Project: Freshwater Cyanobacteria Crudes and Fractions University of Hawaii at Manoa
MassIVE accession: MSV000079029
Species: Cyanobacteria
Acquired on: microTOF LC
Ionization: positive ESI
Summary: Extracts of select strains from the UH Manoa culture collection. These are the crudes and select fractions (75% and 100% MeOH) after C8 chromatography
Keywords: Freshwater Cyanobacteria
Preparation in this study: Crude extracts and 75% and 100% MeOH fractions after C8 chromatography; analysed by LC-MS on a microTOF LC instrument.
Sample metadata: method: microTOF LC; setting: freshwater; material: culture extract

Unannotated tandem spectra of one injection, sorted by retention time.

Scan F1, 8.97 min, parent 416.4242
158.1922 30
168.1326 50
232.2285 30
233.1230 17
252.2651 20
269.2887 18
288.3275 27
296.3293 260
297.3328 55
301.1391 45
302.1490 34
324.3591 80
325.3914 34
326.3722 21
361.3009 26
368.3618 37
369.3788 31
371.3293 27
372.3249 27
373.3258 25
374.3325 14
396.3915 37
410.2682 13
412.2979 14
412.4729 27
413.2801 52
413.4895 25
414.4079 79
416.4232 999

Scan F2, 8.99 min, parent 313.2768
201.1251 65
219.2054 95
239.2357 72
241.2711 36
242.9969 23
244.9883 26
256.1066 26
257.2506 114
258.7966 39
278.1684 62
278.2747 78
311.2470 23
313.2759 999

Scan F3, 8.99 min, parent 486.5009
175.1134 8
198.2184 10
212.2421 64
213.2432 18
226.2518 7
240.2712 134
241.2721 16
243.2951 7
305.7832 7
310.3529 22
322.3655 11
367.4124 17
394.4428 351
395.4484 93
396.4540 20
421.4081 11
434.0373 7
450.5052 86
451.5063 24
464.2949 8
482.5325 46
483.3631 17
483.5315 130
484.1612 7
484.3807 18
484.5295 35
486.5016 999

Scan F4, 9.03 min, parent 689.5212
142.0092 10
171.1296 10
185.1265 12
194.7846 11
217.1671 9
237.1078 10
247.2083 10
263.0904 9
269.7282 12
293.1790 12
295.0555 10
300.1137 11
325.2791 12
335.2602 9
361.3978 10
382.2922 10
392.2776 9
410.3974 9
467.6524 11
515.3628 9
520.5894 22
521.5959 17
525.4547 9
529.2754 12
545.2917 9
575.4937 10
625.5445 12
629.5054 11
630.5259 10
651.4700 11
668.5504 11
685.5038 28
686.5491 22
687.5050 209
687.8749 12
689.5235 999

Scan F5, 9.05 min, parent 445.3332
177.1691 21
187.1391 20
202.1117 24
204.1285 22
205.1224 34
213.1232 25
219.2054 22
220.1691 29
233.9023 22
237.1599 20
240.2721 20
269.2887 24
271.2484 21
283.2682 23
297.2824 20
298.3470 22
304.3025 50
311.2920 26
331.3080 37
332.3298 20
334.3665 27
363.3879 24
371.3661 29
379.3069 25
381.3364 20
385.3644 27
399.3541 52
405.2867 24
408.4513 71
409.4613 73
410.4619 28
416.3331 21
428.3667 87
442.4301 46
443.3455 41
445.3315 999

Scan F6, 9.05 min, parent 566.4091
239.2370 26
257.2534 82
298.3424 20
309.2443 172
310.2636 27
313.2767 999
314.2819 187
315.2811 32
534.5544 38
547.4729 141
548.4785 46
563.4123 23
564.5659 388

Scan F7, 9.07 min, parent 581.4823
267.2702 80
268.2773 20
281.2533 35
298.3518 52
310.3088 24
312.3289 75
313.2817 52
326.3105 44
563.4656 63
578.5886 999
579.5920 616

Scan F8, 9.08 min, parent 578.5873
219.2148 6
265.2545 13
267.2723 55
268.2771 13
275.1044 6
281.2503 15
284.1794 6
294.1692 6
296.3296 20
298.3472 39
299.3502 8
310.3153 9
311.2990 8
312.3305 57
313.2802 41
319.2942 7
325.2451 9
326.3074 35
354.3349 7
355.3324 11
452.4898 6
480.5266 6
517.4207 6
522.5555 6
537.5818 6
559.4492 7
563.4686 28
574.3925 5
574.5370 9
575.4418 22
576.4461 23
576.5624 15
578.5880 999

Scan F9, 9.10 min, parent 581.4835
251.2054 22
267.2734 66
281.2490 43
298.3515 65
312.3236 57
313.2789 67
325.2360 29
326.2995 20
563.4686 47
564.4791 26
578.4512 22
578.5877 999
579.4290 36
579.5920 572

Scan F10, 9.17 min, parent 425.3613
155.1445 13
170.0972 11
170.1970 36
200.2402 18
212.2401 12
223.1490 14
228.2628 14
230.0093 11
240.2721 13
272.3203 20
284.3424 26
285.2940 10
289.1724 10
293.2843 16
298.3384 15
299.3522 9
306.7537 11
312.3581 13
313.3709 20
329.1650 19
367.3846 13
378.3763 16
379.3938 11
383.3274 14
384.1266 13
387.1936 11
403.0569 16
405.2995 13
406.2498 13
406.3525 11
409.3403 14
422.3720 15
422.4855 68
423.3415 15
423.4696 51
425.3610 999

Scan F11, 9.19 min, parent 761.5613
198.0506 131
216.0552 112
249.2289 208
264.2393 131
265.2226 279
266.2482 112
276.2373 133
282.2426 185
283.2556 133
300.2850 279
313.2700 135
328.2493 183
346.2626 110
362.2301 275
363.2390 200
367.2228 116
380.2534 335
381.2557 129
408.2368 294
425.2599 144
426.2595 193
443.2784 178
461.2877 122
479.2990 226
497.3111 157
527.3392 107
707.5093 125
725.5410 168
740.5446 120
741.5490 118
743.5457 333
744.5499 245
757.5507 318
758.5307 608
759.5493 640
761.5568 999

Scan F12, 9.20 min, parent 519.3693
152.1107 49
196.9971 39
209.0799 92
212.2453 40
239.2440 54
256.3107 45
282.2873 60
284.3107 71
284.8312 40
285.3026 56
286.1776 47
298.3237 51
302.3042 46
311.2973 121
312.3283 68
337.1638 72
342.2925 43
367.8001 46
392.4178 49
394.4378 85
396.4423 45
428.3965 85
453.4047 42
459.4349 47
472.3926 81
477.3079 124
480.5435 47
481.5067 46
484.4750 70
485.4868 58
498.4217 47
509.9073 40
515.3953 49
516.4686 174
517.4103 121
519.3696 999

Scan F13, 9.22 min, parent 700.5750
199.1731 77
207.1357 77
215.1290 72
234.1460 77
236.1597 111
265.1727 143
274.2170 82
295.1540 84
308.3075 74
336.2692 72
347.1686 84
347.2637 72
352.3305 77
360.2233 82
377.2117 74
403.2383 299
416.2941 72
419.2869 74
529.3849 413
530.3723 104
531.3746 74
535.5786 74
539.8129 79
541.4651 89
611.5455 74
627.5009 92
641.5263 74
643.5312 92
655.5176 89
656.5519 111
658.1088 72
695.7702 89
696.6640 114
697.5193 319
698.5344 213
700.5694 999

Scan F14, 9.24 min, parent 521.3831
207.1788 22
209.0852 30
235.2070 27
239.2456 34
240.2424 30
246.1971 36
250.1481 25
253.2213 32
254.2941 22
255.2266 22
256.2973 45
268.3063 28
270.3098 84
272.2753 25
282.3115 20
284.3259 71
284.6914 26
285.3033 32
286.3394 20
290.1705 30
296.2941 20
298.3152 100
299.2751 27
311.2995 59
336.4095 24
337.1699 53
339.2448 27
392.4260 20
428.3972 25
464.2400 25
477.3206 47
507.5781 26
517.3723 32
518.4452 56
519.4075 203
521.3823 999

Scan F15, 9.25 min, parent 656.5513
207.0990 135
234.1070 106
236.1107 99
258.1714 121
261.1193 117
263.0594 99
284.2665 176
291.2297 168
298.2724 143
313.2632 106
325.2791 165
329.3385 110
347.1211 110
355.2921 117
356.1938 99
359.2065 553
373.2357 161
477.3983 106
485.3455 516
486.3513 285
492.5540 139
501.2962 99
557.4832 135
566.8008 121
578.4393 113
585.4822 102
586.4853 102
599.4841 135
621.4734 113
623.5043 102
642.4229 110
652.6479 121
653.4902 534
653.6163 311
654.5225 384
656.5567 999

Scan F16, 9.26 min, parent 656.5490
164.0826 133
219.1316 133
227.1182 157
245.2404 147
251.0921 162
275.2121 162
283.1018 166
288.1976 157
307.3010 147
310.2357 185
312.2976 247
336.2108 143
341.3143 166
345.0933 323
349.2149 143
358.3626 138
359.2040 542
373.1125 143
376.2057 138
417.3743 152
485.3417 837
486.3563 433
492.5522 328
555.4908 157
595.4100 162
600.5161 304
612.4832 138
621.4821 371
651.6165 143
652.5040 152
652.6337 409
653.5699 414
653.5887 480
654.4919 680
654.5915 519
656.5464 999

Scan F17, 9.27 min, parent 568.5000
268.2957 20
282.2758 21
284.3008 20
291.1944 91
298.3503 24
312.3300 28
319.2294 50
478.4937 33
534.5607 188
535.5637 64
536.5720 45
552.4869 22
564.5734 93
565.4283 49
565.5738 113
566.4209 36
566.5870 999

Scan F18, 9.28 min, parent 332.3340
180.0998 21
212.2401 49
240.1634 16
240.2735 153
240.8455 18
241.1918 19
241.2754 77
242.2721 32
277.1381 18
290.0836 25
296.3448 48
330.2755 35
332.3310 999

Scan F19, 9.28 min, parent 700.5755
200.1319 341
238.2016 402
263.0387 365
309.1962 426
313.3309 439
318.2585 439
321.1877 378
356.2660 341
362.2709 341
402.0848 353
405.2957 524
433.2940 426
449.2684 402
460.3886 353
504.5237 487
510.6560 463
513.9745 378
517.3183 451
529.3851 840
557.9876 414
571.7133 353
600.5706 658
604.4667 402
631.4090 365
633.9204 414
641.5044 597
644.0881 426
646.5300 365
656.6367 353
666.5411 390
692.9986 463
696.5552 646
696.6622 731
697.5145 999
697.7915 475
698.5393 828

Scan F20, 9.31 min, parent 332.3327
228.0895 142
239.0681 31
239.2554 24
240.2709 999
241.2792 114
249.1363 52
273.1940 73
275.1678 62
276.2262 76
286.0158 35
295.1759 59
315.2747 66
329.3963 62
330.2693 177
332.3337 950

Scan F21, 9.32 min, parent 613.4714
221.1444 12
267.2721 19
273.2678 11
279.2486 18
281.1746 11
283.2710 39
284.3043 13
292.1937 11
296.2709 14
298.3488 17
311.2133 14
312.2787 13
320.3040 13
326.2926 13
335.2153 16
338.3909 17
357.3517 11
410.4297 11
413.3210 16
433.3338 11
441.3151 20
454.4502 12
520.4984 15
565.4852 14
570.5093 14
572.5366 15
578.5887 21
596.5297 18
606.9140 12
607.5895 13
609.6217 21
610.4825 23
610.6098 83
611.4699 50
611.6066 33
613.4687 999

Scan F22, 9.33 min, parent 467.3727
198.2248 22
200.2402 38
214.2507 37
226.2353 40
241.2810 40
267.2841 32
268.2855 29
270.2939 37
275.2630 48
285.2509 33
319.3283 25
323.2589 30
328.3559 33
335.3464 35
343.2957 35
344.3358 27
353.3363 48
363.1693 43
367.3723 33
372.3741 24
383.2401 25
408.3209 38
419.3300 40
424.4362 62
435.3265 37
449.4256 33
450.3635 41
450.4582 29
451.4562 35
452.3407 37
463.3230 24
464.4003 64
464.5208 97
465.3853 261
465.5214 103
467.3720 999

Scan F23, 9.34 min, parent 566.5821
171.1380 19
213.1604 14
228.1569 14
246.2271 16
253.2433 41
261.1502 16
261.2738 15
267.2623 54
280.2615 16
282.2776 20
283.3060 15
298.3505 14
299.1868 21
299.3522 43
308.1285 15
309.3157 19
310.3247 14
312.3219 21
340.3275 24
353.2524 15
367.8001 16
424.4625 14
439.4726 16
464.3362 19
466.4814 15
500.8506 16
528.5024 15
533.0510 15
534.5612 40
551.9359 18
560.5051 16
561.0485 23
563.4302 40
563.5894 48
564.5750 553
566.5873 999

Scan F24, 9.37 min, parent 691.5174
98.1235 13
151.8356 15
209.7586 26
215.1137 23
249.9016 19
258.1407 14
269.2364 16
276.0991 16
325.2906 13
331.9697 14
347.2874 13
353.1805 15
382.3421 15
432.3656 13
469.2943 26
516.4343 14
520.5638 29
521.5742 16
532.5949 15
559.3483 18
577.5964 14
587.5107 14
605.4143 22
606.4170 19
612.4386 15
613.4391 14
628.5411 17
629.6038 23
642.9238 19
676.6099 27
687.5855 16
687.6113 14
688.5425 35
689.5006 90
689.8734 15
691.5171 999

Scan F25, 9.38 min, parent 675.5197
214.1574 13
234.1948 12
239.0878 14
240.1634 17
267.1173 14
268.2915 12
272.3308 15
277.1805 12
295.2284 30
296.3380 13
300.2021 13
304.1993 14
311.1862 13
321.2407 108
322.2532 18
348.3217 21
362.2224 13
363.1935 21
374.3079 12
375.2581 18
377.2643 124
378.2759 37
419.2821 14
424.3312 13
426.2900 14
450.4176 13
472.3234 13
506.5689 16
562.3931 13
571.4847 18
575.4802 18
575.9736 13
671.5057 51
672.5037 111
673.5148 101
675.5187 999

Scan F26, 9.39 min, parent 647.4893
243.1226 22
261.2326 17
273.7949 27
283.2627 26
296.3270 25
314.2795 20
320.3000 28
336.1788 19
343.3784 22
346.2784 28
352.3130 18
354.2355 19
365.2130 18
374.3079 27
377.2612 18
381.3332 20
404.3120 21
431.3721 18
435.2201 23
440.3149 20
476.3077 26
511.3766 18
545.4658 19
548.6013 19
558.4997 18
561.3455 20
571.4794 19
586.4698 25
587.2883 18
597.2166 31
602.7283 20
610.5313 22
627.5473 24
644.5381 88
645.5046 184
647.4885 999

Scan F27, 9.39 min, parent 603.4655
181.0420 21
238.2606 20
269.2469 22
278.2109 19
282.2944 16
283.2693 35
297.2459 21
298.3397 27
306.2315 20
340.3672 22
351.2067 18
367.2746 18
383.9017 22
432.3601 16
450.9453 23
456.4715 18
487.2490 17
488.7417 24
514.5383 20
532.5459 22
533.5368 17
534.5775 20
538.3181 24
543.4766 28
562.5922 26
563.5960 54
564.5988 105
565.2420 22
565.5981 48
566.6245 18
592.2576 28
598.5887 24
599.4564 36
600.5680 110
601.4741 166
603.4625 999

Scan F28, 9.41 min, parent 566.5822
171.1797 10
202.0935 10
227.1182 12
233.0452 15
247.2584 13
267.2641 10
268.2975 21
278.3385 10
281.2484 22
282.2758 18
296.3244 26
298.3485 16
311.3100 12
314.3054 10
329.3385 12
340.3293 10
391.3817 13
394.4268 11
397.3058 14
411.6768 13
419.3953 10
420.4795 10
438.4802 11
488.4739 15
491.5269 16
505.4261 13
519.5535 11
520.5856 11
527.6488 10
528.5229 14
534.5711 31
543.2692 10
563.4359 31
563.5865 37
564.5772 397
566.5875 999

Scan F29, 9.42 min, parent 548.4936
57.0454 64
142.1232 67
212.2401 82
238.2538 126
239.2430 366
240.2514 84
241.2650 74
242.2523 79
253.2153 596
254.2229 72
267.2688 230
269.2992 89
270.3199 82
281.2490 428
282.2731 161
284.3108 104
285.3371 148
296.2965 156
298.3246 126
312.3292 418
338.3179 64
354.3795 64
420.4545 141
422.5157 67
438.4709 72
456.4256 267
504.8674 111
509.5561 87
512.5247 104
513.5303 82
524.3885 64
525.0311 74
528.4471 79
545.4347 280
546.4910 146
548.5010 999

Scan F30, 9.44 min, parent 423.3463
170.2053 13
200.2311 14
219.1771 11
228.2725 13
270.3253 20
279.1154 10
283.3164 5
284.3265 28
298.3408 11
318.2244 7
351.2186 14
362.3315 10
369.8200 5
372.3618 13
395.4149 12
408.4626 10
420.3488 7
421.2633 8
421.2943 11
423.3466 999

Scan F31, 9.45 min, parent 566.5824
166.1384 18
233.0452 19
251.2335 32
253.2177 26
254.2229 28
265.1519 18
267.2461 24
268.2834 19
270.3253 19
278.3173 26
281.2548 37
284.2877 17
295.3183 27
298.3436 35
299.3254 20
308.2292 19
308.3075 19
310.3215 25
312.3311 30
314.3071 28
328.3559 20
346.2784 19
411.3148 22
412.3108 20
412.8935 30
432.3789 19
507.5924 21
528.5078 23
534.5637 50
549.4228 20
562.5674 28
563.4446 20
563.6060 56
564.5777 375
565.0187 26
566.5873 999

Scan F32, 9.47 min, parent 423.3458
149.0290 125
198.2427 140
200.2402 151
225.1340 135
270.3148 104
282.3301 109
298.3495 114
363.3029 36
402.3661 57
417.0358 57
421.3165 47
421.8007 73
423.3459 999

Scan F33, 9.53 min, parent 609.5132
211.1457 121
237.2188 144
253.2380 139
265.1727 144
270.3116 121
274.2592 150
287.2354 139
294.3114 196
300.3015 127
310.3260 121
313.2632 133
322.3083 162
325.2101 179
327.2941 127
328.2520 139
356.3382 150
360.3322 133
380.4250 162
382.3670 127
397.3567 127
449.3630 127
505.4835 150
510.7137 133
522.5655 162
534.5432 179
548.5018 191
562.5783 150
571.5148 196
572.5303 133
588.5867 139
591.5132 144
591.6372 127
592.5145 144
606.6063 999
607.5046 433
607.6118 624

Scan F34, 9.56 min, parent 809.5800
150.1360 36
160.0899 26
189.1589 27
238.1426 23
257.1002 50
261.2223 23
285.1110 23
294.1364 23
296.2502 24
313.2663 50
319.2304 47
325.2976 23
329.8708 24
337.1465 34
345.1643 23
353.3004 25
365.2793 23
366.9082 31
455.1720 33
478.8989 26
499.3824 30
511.3281 244
512.3248 66
541.3988 24
553.3285 62
554.3463 36
559.3500 34
575.5258 23
654.4760 24
689.7469 33
692.5520 24
693.5189 24
713.5543 25
806.5967 105
807.5654 552
809.5805 999

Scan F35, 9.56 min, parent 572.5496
240.2455 35
266.2925 25
267.2528 23
268.2984 33
269.3096 22
270.3148 59
281.2387 23
282.2766 25
283.2949 23
284.3102 22
296.3380 37
297.3264 20
298.3488 40
311.2324 21
312.3278 50
322.2511 23
332.3182 24
347.2874 23
357.3617 21
413.4247 24
456.4171 25
478.4923 44
503.3932 23
515.4454 62
534.5645 234
535.5662 87
536.5823 100
537.5834 62
538.5771 26
539.5908 25
568.6028 44
569.4735 25
569.5943 127
570.5437 999
570.7374 22
572.5441 826

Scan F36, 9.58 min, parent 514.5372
226.2567 11
240.2714 210
241.2740 52
422.4745 361
423.4755 134
424.4821 20
510.5604 36
511.5660 86
512.5579 21
514.5365 999

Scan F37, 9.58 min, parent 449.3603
149.0290 115
226.2641 44
239.1076 54
240.2622 122
242.2860 108
253.1670 41
256.3005 166
267.1799 34
268.3063 81
274.2064 34
307.6811 91
308.2404 54
312.3488 51
315.8522 41
337.2752 51
353.3004 71
387.3692 54
408.2823 88
429.4017 75
445.4582 41
446.4712 98
447.3647 71
447.4806 98
449.3618 999

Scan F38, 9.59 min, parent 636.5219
211.0901 24
263.2352 20
275.2101 29
283.2520 26
294.3004 40
308.1173 32
311.3032 41
321.2511 19
332.3182 28
336.2426 22
338.3648 25
379.2324 27
397.2169 22
416.9446 26
479.3872 29
492.4267 29
510.3392 28
529.4807 23
535.6445 23
551.0527 38
554.4997 20
562.4233 30
562.5897 42
595.5198 20
596.4068 21
598.5571 28
601.5082 22
611.4925 20
619.4946 35
621.4953 22
629.7704 48
632.4848 20
633.4838 124
634.4807 78
634.6290 134
636.5218 999

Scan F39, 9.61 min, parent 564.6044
240.2735 7
263.2352 6
268.3032 7
270.3196 6
279.2326 13
281.2963 7
283.2949 9
296.3361 9
298.3491 67
299.3548 11
310.3019 12
311.3169 10
312.3300 31
313.3299 14
314.3176 19
340.3611 6
377.1869 7
490.5318 12
503.4361 5
520.5791 9
526.5048 13
540.9094 7
545.4937 6
561.4470 10
562.4718 14
562.5952 88
562.7643 7
562.9508 6
564.6085 999

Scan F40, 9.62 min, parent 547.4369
184.2120 73
239.2483 78
240.2676 96
253.2203 390
258.7145 71
263.2400 94
267.2783 99
268.3272 62
270.3205 108
274.2350 73
281.2517 377
284.3297 96
286.2747 76
291.1940 523
292.1896 69
296.3235 64
298.3525 246
299.3081 71
308.1844 62
312.3242 85
323.2818 69
420.4628 202
421.4620 73
422.4687 110
456.4314 434
468.0661 83
508.5480 241
509.5435 142
510.5538 64
512.5098 129
531.2717 73
540.1091 85
544.5069 310
545.4055 381
545.5046 321
547.4401 999
